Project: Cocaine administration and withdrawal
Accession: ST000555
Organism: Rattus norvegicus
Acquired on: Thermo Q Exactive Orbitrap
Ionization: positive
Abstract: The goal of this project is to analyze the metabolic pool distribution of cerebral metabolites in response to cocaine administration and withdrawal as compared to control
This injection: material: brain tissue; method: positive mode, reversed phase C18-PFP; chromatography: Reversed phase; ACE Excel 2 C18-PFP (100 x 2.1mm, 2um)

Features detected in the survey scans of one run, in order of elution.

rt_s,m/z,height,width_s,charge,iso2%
350,884.2,2.8e4,4,-,-
350,672.7,2.8e4,6,-,-
350,705.5,2.8e4,6,-,-
350,801.1,2.8e4,5,-,-
350,513.3,2.7e4,4,-,-
350,401.2,2.7e4,5,-,-
350,517.4,2.7e4,4,-,-
350,578.5,2.6e4,4,-,-
350,625.3,2.5e4,5,-,-
350,402.1,2.5e4,7,-,-
350,962.2,2.4e4,4,-,-
350,763.5,2.4e4,6,-,-
350,786.5,2.3e4,8,-,-
350,768.3,2.3e4,8,-,-
351,618.6,8.4e4,3,-,-
351,619.5,8.1e4,3,-,-
351,703.4,6.1e4,5,1,-
351,687.5,5.8e4,3,-,-
351,642.2,5.7e4,6,-,-
351,86.6,5.6e4,3,-,-
351,885.1,5.2e4,3,1,-
351,905.2,4.6e4,4,-,-
351,686.1,4.5e4,4,-,-
351,637.5,4.1e4,8,-,-
351,887.4,4.0e4,6,-,-
351,945.5,4.0e4,3,1,-
351,604.4,3.8e4,6,-,-
351,647.6,3.6e4,4,-,-
351,400.3,3.1e4,4,-,-
351,746.4,2.9e4,4,1,-
351,685.2,2.9e4,3,-,-
351,629.2,2.8e4,5,-,-
351,976.8,2.8e4,4,-,-
351,279.2,2.8e4,5,-,-
351,723.5,2.7e4,3,-,-
351,664.4,2.7e4,5,-,-
351,908.8,2.7e4,3,-,-
351,802.7,2.6e4,3,-,-
351,708.4,2.6e4,8,-,-
351,731.4,2.6e4,3,-,-
